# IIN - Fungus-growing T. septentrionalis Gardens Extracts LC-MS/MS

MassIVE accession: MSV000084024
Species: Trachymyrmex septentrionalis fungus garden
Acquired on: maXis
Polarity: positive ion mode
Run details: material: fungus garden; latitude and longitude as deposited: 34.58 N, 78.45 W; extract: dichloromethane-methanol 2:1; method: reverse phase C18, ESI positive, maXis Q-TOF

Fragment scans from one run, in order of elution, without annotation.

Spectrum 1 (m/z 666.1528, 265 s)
medium [4-15%] at m/z 144.075, 177.108, 221.137, 623.031.
strong [15-50%] at m/z 133.085.
very strong [>50%] at m/z 622.029.

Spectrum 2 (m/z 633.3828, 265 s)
medium [4-15%] at m/z 134.088, 143.076, 144.074, 155.094, 166.078, 168.107, 175.083, 188.101, 225.121, 312.986, 331.163, 338.895, 352.227.
strong [15-50%] at m/z 111.070, 132.986, 177.106, 190.065, 221.133, 265.158, 283.170, 581.084.
very strong [>50%] at m/z 133.086.

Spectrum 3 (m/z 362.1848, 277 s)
medium [4-15%] at m/z 102.088, 127.079, 132.099, 152.057, 167.002, 198.076, 233.967, 249.116, 251.139, 257.124, 268.093, 321.076, 332.082, 349.076, 351.148.
strong [15-50%] at m/z 207.076, 221.034, 267.090.
very strong [>50%] at m/z 185.011, 203.023, 248.119, 285.102.

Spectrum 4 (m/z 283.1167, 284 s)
medium [4-15%] at m/z 97.054, 109.055, 115.076, 120.053, 140.077, 153.090, 156.086, 166.984, 167.995, 173.131, 195.121, 208.132, 209.122, 221.171, 236.201, 242.133, 249.104, 264.212.
very strong [>50%] at m/z 119.049.

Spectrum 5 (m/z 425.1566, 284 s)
medium [4-15%] at m/z 119.035, 123.008, 138.923, 141.985, 170.094, 203.022, 220.938, 222.034, 232.882, 243.037, 251.902, 255.126, 295.201, 296.195, 301.860, 313.216, 333.134, 383.053, 393.147.
very strong [>50%] at m/z 425.158.

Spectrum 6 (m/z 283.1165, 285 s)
medium [4-15%] at m/z 97.063, 120.039, 134.009, 135.084, 137.097, 151.150, 154.053, 166.991, 179.993, 208.132, 215.015, 222.011, 222.047, 222.077, 236.202, 264.193.
strong [15-50%] at m/z 167.997.
very strong [>50%] at m/z 119.048.

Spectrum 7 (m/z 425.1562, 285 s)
strong [15-50%] at m/z 217.125, 305.102, 351.046, 356.982.
very strong [>50%] at m/z 145.048, 178.121, 186.014, 299.123, 306.104, 323.228, 325.046, 329.014, 331.201, 353.090, 366.191, 378.203.

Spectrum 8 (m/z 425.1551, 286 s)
medium [4-15%] at m/z 124.047, 137.057, 150.055, 175.019, 196.104, 212.136, 224.094, 226.198, 237.087, 241.090, 243.001, 282.981, 305.097, 308.844, 311.006, 327.146, 339.254.
strong [15-50%] at m/z 331.218, 359.236.
very strong [>50%] at m/z 425.158.

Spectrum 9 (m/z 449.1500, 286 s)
medium [4-15%] at m/z 98.095, 141.069, 143.117, 151.010, 159.082, 163.016, 175.018, 181.022, 205.005, 226.199, 254.980, 260.996, 277.112, 295.062, 359.247, 370.222, 393.173, 394.086.
strong [15-50%] at m/z 338.033, 393.087.
very strong [>50%] at m/z 225.195, 337.023.

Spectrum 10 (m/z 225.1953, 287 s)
weak [<4%] at m/z 188.999.
medium [4-15%] at m/z 95.090, 101.958, 105.031, 105.061, 119.002, 119.048, 144.120, 152.050, 156.988, 165.066, 210.006, 223.088.
strong [15-50%] at m/z 100.111.
very strong [>50%] at m/z 143.116, 225.193.

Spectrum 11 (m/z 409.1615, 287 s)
medium [4-15%] at m/z 159.115, 197.094, 216.145, 225.143, 225.191, 250.939, 360.946, 363.183, 385.994.
strong [15-50%] at m/z 167.005, 197.014, 231.218.
very strong [>50%] at m/z 409.156.

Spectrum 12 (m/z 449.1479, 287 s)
medium [4-15%] at m/z 149.009, 155.023, 159.078, 163.020, 169.075, 175.013, 184.909, 184.997, 205.083, 227.051, 230.113, 252.018, 260.988, 336.970, 392.974.
strong [15-50%] at m/z 225.196, 226.188, 276.097, 338.022, 341.231.
very strong [>50%] at m/z 337.018, 393.076.

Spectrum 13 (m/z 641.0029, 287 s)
medium [4-15%] at m/z 118.087, 126.947, 282.996, 289.092, 294.847, 375.703, 393.052, 403.119, 409.154, 414.477, 440.139, 473.069, 478.164, 619.944, 622.024, 637.416.
strong [15-50%] at m/z 133.080, 232.141, 377.108, 539.999.
very strong [>50%] at m/z 602.023, 603.027.

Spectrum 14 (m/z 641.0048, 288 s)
strong [15-50%] at m/z 133.086, 169.104, 270.177, 317.099, 328.670, 329.993, 334.887, 403.697, 410.120, 436.094, 453.197, 455.989, 495.660, 511.054, 547.217, 582.011, 601.975, 602.105, 602.850, 603.025, 640.999.
very strong [>50%] at m/z 602.025.

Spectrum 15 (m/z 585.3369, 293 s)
medium [4-15%] at m/z 147.950, 202.104, 215.981, 352.008, 397.244, 469.381.
strong [15-50%] at m/z 99.042, 159.063, 175.002, 195.930, 215.090, 242.136, 324.214, 338.977, 352.210, 355.136, 372.224, 554.302, 558.020.
very strong [>50%] at m/z 216.121, 371.214, 585.331.

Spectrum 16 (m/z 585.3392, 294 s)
medium [4-15%] at m/z 102.077, 125.122, 128.105, 203.105, 217.124, 233.065, 242.138, 287.941, 325.224, 372.205, 378.085, 393.192, 448.173, 475.979, 481.264, 487.100, 505.216, 558.006.
strong [15-50%] at m/z 115.039, 159.068, 324.217.
very strong [>50%] at m/z 216.120.

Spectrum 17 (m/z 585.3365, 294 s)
medium [4-15%] at m/z 97.987, 160.064, 165.940, 167.163, 198.030, 202.099, 251.095, 252.127, 266.958, 279.165, 288.982, 316.734, 357.057, 363.813, 399.092.
strong [15-50%] at m/z 123.117, 159.067, 371.222, 475.997, 585.336.
very strong [>50%] at m/z 216.122, 558.021.

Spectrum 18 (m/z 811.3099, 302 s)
medium [4-15%] at m/z 133.072, 260.092, 323.224, 385.040, 409.177, 411.976, 420.949, 422.925, 458.194, 497.092, 551.274, 563.083, 576.040, 602.017, 618.617, 622.020, 672.993, 711.918, 720.001.
strong [15-50%] at m/z 426.142, 427.132.
very strong [>50%] at m/z 425.137.

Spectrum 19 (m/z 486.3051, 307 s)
medium [4-15%] at m/z 239.105, 269.035, 278.078, 305.057, 316.996, 321.191, 331.105, 341.188, 368.199, 409.170, 432.839, 459.262.
strong [15-50%] at m/z 122.104, 205.031, 394.270.
very strong [>50%] at m/z 486.306.

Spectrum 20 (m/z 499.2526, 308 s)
medium [4-15%] at m/z 156.072, 170.088, 180.113, 182.015, 211.112, 218.159, 226.973, 266.940, 285.143, 298.825, 303.007, 327.294, 395.213, 399.873, 420.731, 421.014, 421.041, 437.128, 484.366, 497.270.
strong [15-50%] at m/z 265.875.
very strong [>50%] at m/z 499.255.

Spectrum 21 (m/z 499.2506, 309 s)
medium [4-15%] at m/z 162.108, 179.075, 179.107, 188.908, 225.908, 267.097, 269.190, 280.015, 295.192, 313.089, 313.224, 327.796, 329.024, 393.277, 399.248, 433.007.
strong [15-50%] at m/z 147.038, 190.975, 321.999, 339.185, 423.822.
very strong [>50%] at m/z 499.254.

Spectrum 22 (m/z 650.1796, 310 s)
medium [4-15%] at m/z 99.032, 139.068, 162.074, 162.916, 191.034, 221.004, 233.028, 235.865, 242.036, 265.102, 293.680, 294.151, 303.137, 303.168, 337.091, 340.172, 340.675, 341.674, 492.305, 531.033, 585.745.
very strong [>50%] at m/z 339.670.

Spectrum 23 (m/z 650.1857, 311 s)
medium [4-15%] at m/z 191.035, 241.029, 266.159, 266.246, 294.145, 303.154, 344.045, 357.001, 427.036, 436.924, 447.242, 467.254, 494.013, 501.322, 503.007, 541.132, 556.150, 566.975, 568.007, 622.027.
strong [15-50%] at m/z 340.172.
very strong [>50%] at m/z 339.673.

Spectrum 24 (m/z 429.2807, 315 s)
medium [4-15%] at m/z 109.062, 163.017, 204.030, 256.025, 268.963, 283.191, 317.007, 323.196, 326.898, 331.145, 331.222, 333.010, 387.195.
strong [15-50%] at m/z 146.998.
very strong [>50%] at m/z 429.282.

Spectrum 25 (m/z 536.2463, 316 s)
medium [4-15%] at m/z 97.990, 129.073, 131.093, 185.116, 214.136, 240.931, 249.100, 292.207, 297.188, 331.149, 353.100, 357.169, 359.669, 416.204, 477.228.
strong [15-50%] at m/z 132.084, 187.150, 214.161, 215.159, 356.176.
very strong [>50%] at m/z 476.235, 536.246.

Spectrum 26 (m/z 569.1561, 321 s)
medium [4-15%] at m/z 384.795.
strong [15-50%] at m/z 106.062, 128.984, 225.050, 227.178, 242.242, 281.143, 306.149, 322.200, 335.217, 376.228, 386.228, 388.182, 422.203, 424.249, 440.208, 455.984, 480.268, 500.316, 533.247, 540.008.
very strong [>50%] at m/z 406.221.

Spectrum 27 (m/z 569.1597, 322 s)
medium [4-15%] at m/z 117.064, 126.059, 144.058, 170.999, 179.103, 194.086, 226.036, 276.160, 368.208, 380.215, 408.213, 410.214, 412.215, 431.225, 440.218, 500.350, 510.948, 516.274.
strong [15-50%] at m/z 424.237, 425.235, 500.315.
very strong [>50%] at m/z 406.227.

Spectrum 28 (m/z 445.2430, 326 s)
medium [4-15%] at m/z 101.062, 129.054, 218.108, 255.159, 345.148, 346.175.
strong [15-50%] at m/z 111.042, 217.108, 445.240.
very strong [>50%] at m/z 155.070, 173.080.

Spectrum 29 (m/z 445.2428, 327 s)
medium [4-15%] at m/z 99.043, 101.060, 111.023, 113.059, 127.072, 129.049, 155.119, 156.075, 174.078, 175.033, 175.079, 195.061, 218.118, 253.035, 255.152, 345.148.
strong [15-50%] at m/z 217.107, 445.241.
very strong [>50%] at m/z 111.044, 155.070, 173.078.

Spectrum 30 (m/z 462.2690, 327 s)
medium [4-15%] at m/z 127.075, 130.059, 137.060, 149.095, 197.086, 198.944, 229.037, 257.169, 273.162, 283.123, 299.047, 322.833, 369.796, 391.145, 401.225.
strong [15-50%] at m/z 111.035, 155.070, 217.109, 255.158, 445.241, 446.243.
very strong [>50%] at m/z 173.079.
